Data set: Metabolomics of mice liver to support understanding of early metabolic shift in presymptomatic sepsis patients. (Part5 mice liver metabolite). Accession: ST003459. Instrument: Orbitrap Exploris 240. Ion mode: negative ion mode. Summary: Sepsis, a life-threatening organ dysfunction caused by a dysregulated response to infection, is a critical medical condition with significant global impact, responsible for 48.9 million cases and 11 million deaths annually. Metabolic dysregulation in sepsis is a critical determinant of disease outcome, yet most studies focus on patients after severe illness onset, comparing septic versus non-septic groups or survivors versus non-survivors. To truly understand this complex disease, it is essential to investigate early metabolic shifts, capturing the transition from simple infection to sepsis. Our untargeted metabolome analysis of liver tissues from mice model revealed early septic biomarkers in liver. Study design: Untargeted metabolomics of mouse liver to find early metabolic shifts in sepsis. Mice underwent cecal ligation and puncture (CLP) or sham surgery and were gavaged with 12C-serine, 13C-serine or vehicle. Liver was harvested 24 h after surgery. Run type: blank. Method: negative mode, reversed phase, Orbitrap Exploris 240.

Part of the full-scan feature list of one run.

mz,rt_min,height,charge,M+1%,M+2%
336.821,0.03,1.4e5,-,-,-
211.918,0.09,7.2e5,-,-,-
177.957,0.10,6.0e5,1,5,-
102.949,0.10,4.0e5,-,-,-
167.928,0.10,3.7e5,-,-,-
213.915,0.10,2.2e5,-,-,-
169.925,0.10,1.3e5,-,-,-
221.947,0.11,1.2e6,-,-,-
100.934,0.11,4.6e5,-,-,-
203.886,0.11,1.3e5,-,-,-
145.931,0.12,2.3e6,1,3,-
190.928,0.13,1.5e6,1,3,-
152.979,0.13,2.5e5,-,-,-
656.715,0.13,2.4e5,1,32,13
308.864,0.13,2.2e5,-,-,-
307.856,0.13,2.1e5,-,-,-
144.943,0.13,1.7e5,-,-,-
143.935,0.13,1.6e5,-,-,-
494.790,0.13,1.6e5,1,18,35
102.949,0.14,8.2e5,-,-,-
98.907,0.14,3.1e5,-,-,-
304.869,0.14,2.4e5,1,15,-
511.793,0.14,2.2e5,1,26,-
465.787,0.14,1.7e5,1,44,12
231.932,0.16,6.7e5,-,-,-
187.942,0.16,5.6e5,-,-,-
348.859,0.16,2.3e5,-,-,-
239.903,0.16,2.3e5,-,-,-
146.939,0.17,2.5e6,1,2,1
336.859,0.17,6.8e5,-,-,-
180.900,0.17,4.2e5,-,-,-
136.910,0.17,2.7e5,-,-,-
326.830,0.17,2.4e5,-,-,-
338.859,0.17,1.2e5,-,-,-
126.881,0.17,1.2e5,-,-,-
482.790,0.17,1.1e5,1,22,45
172.868,0.18,1.0e5,-,-,-
102.949,0.19,6.7e5,-,-,-
100.905,0.22,1.1e5,-,-,-
132.868,0.24,1.7e6,-,-,-
134.865,0.24,1.5e6,-,-,-
155.874,0.24,7.6e5,-,-,-
136.863,0.24,5.4e5,-,-,-
157.872,0.24,5.1e5,-,-,-
344.866,0.24,1.7e5,1,22,-
230.766,0.24,1.2e5,-,-,-
234.761,0.25,1.5e5,-,-,-
132.868,0.29,1.5e6,-,-,-
232.764,0.29,1.8e5,-,-,-
159.869,0.29,1.3e5,-,-,-
461.795,0.29,1.2e5,-,-,-
198.936,0.31,9.3e5,-,-,-
125.873,0.32,9.0e5,-,-,-
133.907,0.32,1.2e5,-,-,-
112.986,0.35,4.0e5,-,-,-
154.947,0.37,1.5e5,-,-,-
170.941,0.45,2.9e5,-,-,-
102.949,0.47,3.5e5,-,-,-
315.864,0.47,1.2e5,-,-,-
463.794,0.51,1.1e5,-,-,-
123.902,0.52,2.0e5,-,-,-
102.949,0.55,2.8e5,-,-,-
102.949,0.60,3.3e5,-,-,-
135.902,0.62,2.2e6,-,-,-
125.873,0.62,1.5e6,-,-,-
133.907,0.62,1.4e5,-,-,-
91.912,0.62,1.2e5,-,-,-
102.949,0.67,2.9e5,-,-,-
225.897,0.68,2.5e6,-,-,-
227.894,0.68,8.2e5,-,-,-
197.902,0.68,7.8e5,-,-,-
137.899,0.68,7.4e5,-,-,-
199.899,0.68,2.5e5,-,-,-
153.913,0.68,2.1e5,-,-,-
223.902,0.68,1.4e5,-,-,-
127.870,0.70,1.2e6,-,-,-
100.934,0.70,5.1e5,-,-,-
129.936,0.70,3.9e5,-,-,-
144.923,0.70,1.5e5,-,-,-
173.926,0.70,1.5e5,-,-,-
85.946,0.70,1.2e5,-,-,-
148.879,0.70,1.0e5,-,-,-
68.996,0.81,3.0e5,-,-,-
137.899,0.83,6.1e5,-,-,-
102.949,0.88,3.0e5,-,-,-
125.873,0.91,1.5e6,-,-,-
127.870,0.91,1.1e6,-,-,-
137.899,0.91,6.4e5,-,-,-
123.902,0.91,2.0e5,-,-,-
68.996,0.94,3.2e5,-,-,-
133.907,0.95,1.3e5,-,-,-
233.931,1.00,1.6e5,-,-,-
174.956,1.01,3.4e6,1,3,1
235.926,1.01,2.5e6,-,-,-
145.931,1.01,2.2e6,-,-,-
135.902,1.01,2.1e6,-,-,-
207.931,1.01,1.0e6,1,3,-
146.961,1.01,7.0e5,1,3,-
304.914,1.01,3.1e5,-,-,-
320.886,1.01,3.0e5,-,-,-
163.941,1.01,2.8e5,-,-,-
179.936,1.01,1.9e5,-,-,-
229.874,1.05,2.1e5,-,-,-
125.873,1.06,1.4e6,-,-,-
197.808,1.11,2.1e7,-,-,-
195.811,1.11,1.7e7,-,-,-
199.805,1.11,9.7e6,-,-,-
207.837,1.11,5.6e6,-,-,-
205.840,1.11,5.5e6,-,-,-
161.850,1.11,2.1e6,1,3,98
201.802,1.11,2.0e6,-,-,-
209.834,1.11,1.8e6,1,2,11
160.842,1.11,1.3e6,-,-,-
162.839,1.11,1.3e6,-,-,-
193.816,1.11,9.5e5,-,-,-
165.844,1.11,7.1e5,-,-,-
220.814,1.11,7.0e5,-,-,-
164.836,1.11,4.3e5,-,-,-
203.844,1.11,3.7e5,-,-,-
177.845,1.11,3.4e5,-,-,-
179.842,1.11,3.2e5,-,-,-
273.827,1.11,1.6e5,-,-,-
275.824,1.11,1.5e5,-,-,-
228.846,1.11,1.5e5,-,-,-
119.907,1.11,1.4e5,-,-,-
159.854,1.11,1.4e5,-,-,-
230.843,1.11,1.3e5,-,-,-
181.839,1.11,1.2e5,-,-,-
206.840,1.11,1.2e5,-,-,-
208.837,1.11,1.1e5,-,-,-
125.873,1.12,3.3e6,1,3,64
255.822,1.12,3.4e5,-,-,-
129.867,1.12,3.2e5,-,-,-
257.819,1.12,2.9e5,-,-,-
123.878,1.12,2.0e5,-,-,-
215.868,1.14,3.2e6,1,2,62
187.873,1.14,3.9e5,-,-,-
219.845,1.14,3.3e5,-,-,-
219.863,1.14,3.2e5,-,-,-
189.871,1.14,2.6e5,-,-,-
221.842,1.14,2.1e5,-,-,-
143.884,1.14,1.7e5,-,-,-
213.873,1.14,1.6e5,-,-,-
145.881,1.14,1.4e5,-,-,-
251.787,1.14,1.2e5,-,-,-
259.816,1.14,1.1e5,-,-,-
102.949,1.15,3.0e5,-,-,-
178.815,1.15,1.6e5,-,-,-
197.902,1.16,6.3e5,-,-,-
133.907,1.16,1.2e5,-,-,-
137.899,1.18,5.9e5,-,-,-
252.916,1.18,2.7e5,-,-,-
242.887,1.18,2.1e5,-,-,-
122.894,1.18,1.3e5,-,-,-
123.902,1.20,1.9e5,-,-,-
151.077,1.22,2.5e5,-,-,-
185.875,1.22,1.7e5,1,18,-
195.903,1.23,1.1e5,-,-,-
68.996,1.38,4.8e5,-,-,-
102.949,1.38,3.4e5,1,3,-
178.978,1.39,1.2e6,1,4,16
206.973,1.39,1.2e6,-,-,-
132.868,1.39,8.7e5,-,-,-
134.865,1.39,6.9e5,-,-,-
155.874,1.39,4.4e5,-,-,-
215.160,1.39,4.0e5,1,10,-
157.872,1.39,3.1e5,-,-,-
136.863,1.39,2.5e5,-,-,-
162.839,1.39,2.5e5,-,-,-
160.842,1.39,2.4e5,-,-,-
136.910,1.39,2.0e5,-,-,-
152.120,1.39,1.9e5,-,-,-
170.871,1.39,1.7e5,-,-,-
239.903,1.39,1.7e5,-,-,-
134.988,1.39,1.4e5,-,-,-
128.878,1.39,1.2e5,-,-,-
126.881,1.40,1.6e5,-,-,-
100.934,1.46,1.8e5,-,-,-
125.873,1.49,1.7e6,-,-,-
137.899,1.49,5.8e5,-,-,-
135.902,1.53,3.3e6,1,1,1
235.926,1.54,5.6e6,1,4,1
225.897,1.54,4.3e6,1,2,32
145.931,1.54,4.0e6,1,2,1
207.931,1.54,9.2e5,-,-,-
233.931,1.54,3.4e5,1,4,-
101.941,1.54,3.1e5,-,-,-
123.902,1.54,2.7e5,-,-,-
163.941,1.54,2.6e5,-,-,-
116.928,1.54,2.4e5,-,-,-
303.914,1.54,2.3e5,-,-,-
143.935,1.54,2.3e5,-,-,-
223.902,1.54,2.3e5,-,-,-
248.904,1.54,2.2e5,-,-,-
352.853,1.54,2.0e5,-,-,-
656.715,1.54,2.0e5,1,23,12
293.885,1.54,1.9e5,-,-,-
179.936,1.54,1.9e5,-,-,-
465.787,1.54,1.5e5,-,-,-
91.912,1.54,1.5e5,-,-,-
315.864,1.54,1.3e5,-,-,-
162.893,1.54,1.2e5,-,-,-
275.919,1.54,1.2e5,-,-,-
461.795,1.54,1.1e5,1,32,109
127.870,1.55,1.1e6,-,-,-
102.949,1.55,2.7e5,-,-,-
238.875,1.55,2.2e5,-,-,-
125.873,1.57,1.7e6,-,-,-
148.879,1.57,1.3e5,-,-,-
125.873,1.65,1.7e6,-,-,-
68.996,1.65,4.0e5,-,-,-
102.949,1.68,2.7e5,1,4,-
68.996,1.70,3.8e5,-,-,-
125.873,1.71,1.5e6,-,-,-
133.907,1.71,1.5e5,-,-,-
68.996,1.76,3.4e5,-,-,-
133.907,1.78,1.2e5,-,-,-
145.931,1.79,1.8e6,-,-,-
123.902,1.86,1.9e5,-,-,-
125.873,1.87,1.8e6,-,-,-
127.870,1.87,1.1e6,-,-,-
68.996,1.90,4.4e5,-,-,-
125.873,2.01,1.7e6,-,-,-
127.870,2.01,1.1e6,1,3,-
205.840,2.01,6.9e5,-,-,-
207.837,2.02,7.1e5,-,-,-
197.808,2.02,1.2e5,-,-,-
195.811,2.02,1.1e5,-,-,-
100.934,2.06,3.0e5,-,-,-
161.850,2.06,2.6e5,-,-,-
209.834,2.06,2.2e5,-,-,-
68.996,2.08,3.3e5,-,-,-
145.931,2.12,1.6e6,-,-,-
68.996,2.14,3.5e5,-,-,-
127.870,2.19,1.1e6,-,-,-
100.934,2.19,1.0e6,-,-,-
144.923,2.19,2.6e5,-,-,-
119.907,2.19,1.8e5,-,-,-
133.907,2.21,1.0e5,-,-,-
125.873,2.31,1.8e6,-,-,-
68.996,2.33,3.2e5,-,-,-
102.949,2.33,2.8e5,-,-,-
100.934,2.36,1.1e6,-,-,-
129.936,2.36,6.3e5,-,-,-
116.929,2.36,3.7e5,-,-,-
144.923,2.36,2.9e5,1,7,-
173.926,2.36,2.6e5,-,-,-
85.947,2.36,2.0e5,-,-,-
119.908,2.36,1.8e5,-,-,-
101.934,2.36,1.3e5,-,-,-
115.921,2.36,1.1e5,-,-,-
132.868,2.42,2.9e5,-,-,-
134.865,2.42,2.2e5,-,-,-
68.996,2.43,3.6e5,-,-,-
137.899,2.51,6.2e5,-,-,-
123.902,2.52,1.8e5,-,-,-
125.873,2.53,1.8e6,-,-,-
100.934,2.53,5.6e5,-,-,-
145.931,2.54,1.8e6,-,-,-
68.996,2.54,3.3e5,-,-,-
68.996,2.59,3.2e5,-,-,-
125.873,2.67,1.8e6,-,-,-
127.870,2.67,1.2e6,-,-,-
163.847,2.68,2.6e5,-,-,-
129.936,2.70,6.3e5,-,-,-
144.923,2.70,3.5e5,-,-,-
173.926,2.70,2.9e5,-,-,-
119.908,2.70,2.4e5,-,-,-
85.947,2.70,2.2e5,-,-,-
101.934,2.70,1.5e5,-,-,-
134.895,2.70,1.2e5,-,-,-
115.921,2.70,1.2e5,-,-,-
99.926,2.70,1.0e5,-,-,-
133.907,2.72,1.3e5,-,-,-
137.899,2.78,6.0e5,1,2,-
68.996,2.78,3.5e5,-,-,-
125.873,2.86,1.8e6,-,-,-
100.934,2.86,1.1e6,-,-,-
144.923,2.86,2.9e5,-,-,-
85.947,2.86,1.9e5,-,-,-
119.908,2.86,1.7e5,-,-,-
101.934,2.86,1.1e5,-,-,-
155.874,2.91,1.8e5,-,-,-
102.949,2.93,3.0e5,-,-,-
132.868,2.93,2.7e5,-,-,-
134.865,2.93,2.3e5,-,-,-
157.872,2.93,1.4e5,-,-,-
125.873,2.96,1.6e6,1,3,66
137.899,2.96,5.9e5,-,-,-
123.902,2.97,2.0e5,-,-,-
145.931,3.04,1.7e6,-,-,-
100.934,3.19,1.3e6,-,-,-
129.936,3.19,6.8e5,-,-,-
144.923,3.19,3.4e5,-,-,-
173.926,3.19,2.7e5,-,-,-
85.946,3.19,2.4e5,-,-,-
119.908,3.19,1.8e5,-,-,-
101.934,3.19,1.4e5,-,-,-
99.926,3.19,1.0e5,-,-,-
137.899,3.22,6.4e5,1,2,-
102.949,3.27,2.7e5,-,-,-
123.902,3.28,1.9e5,-,-,-
134.865,3.32,2.2e5,-,-,-
123.902,3.44,2.0e5,-,-,-
133.907,3.44,1.4e5,-,-,-
68.996,3.45,3.7e5,-,-,-
137.899,3.48,6.2e5,-,-,-
125.873,3.49,1.8e6,-,-,-
102.949,3.58,3.2e5,-,-,-
155.874,3.58,1.9e5,-,-,-
157.872,3.58,1.3e5,-,-,-
68.996,3.73,3.3e5,-,-,-
102.949,3.73,3.1e5,-,-,-
125.873,3.83,1.7e6,-,-,-
127.870,3.83,1.1e6,-,-,-
100.934,3.83,2.5e5,-,-,-
123.902,3.91,1.8e5,-,-,-
68.996,3.98,4.3e5,-,-,-
102.949,3.98,3.3e5,-,-,-
511.793,3.98,1.6e5,-,-,-
136.863,3.98,1.2e5,-,-,-
145.931,4.00,2.5e6,-,-,-
285.073,4.02,1.1e6,-,-,-
380.224,4.02,3.9e5,1,15,-
275.044,4.02,2.7e5,-,-,-
353.060,4.02,2.4e5,1,12,-
426.230,4.02,2.3e5,-,-,-
331.078,4.02,1.7e5,-,-,-
241.083,4.02,1.4e5,-,-,-
444.011,4.02,1.4e5,1,26,-
399.065,4.02,1.4e5,1,13,-
606.945,4.02,1.2e5,1,22,-
265.015,4.02,1.2e5,-,-,-
68.996,4.03,5.6e5,-,-,-
160.842,4.03,2.5e5,-,-,-
286.081,4.03,1.7e5,-,-,-
494.218,4.03,1.6e5,-,-,-
284.066,4.03,1.5e5,-,-,-
126.881,4.03,1.4e5,-,-,-
379.218,4.03,1.3e5,-,-,-
128.878,4.03,1.1e5,-,-,-
145.931,4.04,1.8e6,-,-,-
132.868,4.04,3.9e5,-,-,-
134.865,4.04,2.9e5,-,-,-
162.839,4.04,2.1e5,-,-,-
135.902,4.08,1.9e6,-,-,-
125.873,4.08,1.7e6,-,-,-
127.870,4.08,1.1e6,-,-,-
137.899,4.08,6.0e5,-,-,-
265.890,4.08,1.1e5,-,-,-
129.936,4.09,6.0e5,-,-,-
144.923,4.09,3.1e5,-,-,-
173.926,4.09,2.3e5,-,-,-
85.947,4.09,2.0e5,-,-,-
119.908,4.09,1.7e5,-,-,-
101.934,4.09,1.4e5,-,-,-
115.921,4.09,1.0e5,-,-,-
123.902,4.13,1.9e5,-,-,-
102.949,4.18,3.2e5,-,-,-
656.715,4.18,1.6e5,1,32,-
145.931,4.19,2.4e6,1,2,-
135.902,4.19,2.3e6,-,-,-
137.899,4.19,7.4e5,-,-,-
123.902,4.19,2.0e5,-,-,-
303.913,4.19,1.5e5,-,-,-
293.885,4.19,1.5e5,-,-,-
133.907,4.19,1.4e5,-,-,-
352.853,4.20,1.2e5,-,-,-
102.949,4.24,3.1e5,-,-,-
307.856,4.25,1.9e5,-,-,-
68.996,4.29,5.2e5,-,-,-
132.868,4.29,3.9e5,-,-,-
134.865,4.32,3.1e5,-,-,-
102.949,4.35,3.0e5,-,-,-
133.907,4.45,1.1e5,-,-,-
116.928,4.49,1.9e5,-,-,-
68.996,4.51,5.2e5,-,-,-
102.949,4.53,3.4e5,-,-,-
133.907,4.54,1.0e5,-,-,-
125.873,4.56,1.7e6,-,-,-
127.870,4.67,1.0e6,-,-,-
163.847,4.67,2.8e5,-,-,-
205.840,4.68,7.2e5,-,-,-
207.837,4.68,6.9e5,-,-,-
209.834,4.68,2.3e5,-,-,-
136.863,4.73,1.3e5,-,-,-
116.929,4.83,1.8e5,-,-,-
133.907,4.87,1.1e5,-,-,-
100.934,5.02,5.2e5,-,-,-
129.936,5.02,3.4e5,-,-,-
161.850,5.02,2.7e5,-,-,-
144.923,5.02,1.7e5,1,9,-
173.926,5.02,1.4e5,-,-,-
119.908,5.02,1.2e5,-,-,-
195.811,5.02,1.2e5,-,-,-
165.844,5.02,1.1e5,-,-,-
68.996,5.11,5.6e5,-,-,-
102.949,5.13,3.4e5,-,-,-
326.830,5.19,1.7e5,1,14,-
102.949,5.23,3.4e5,-,-,-
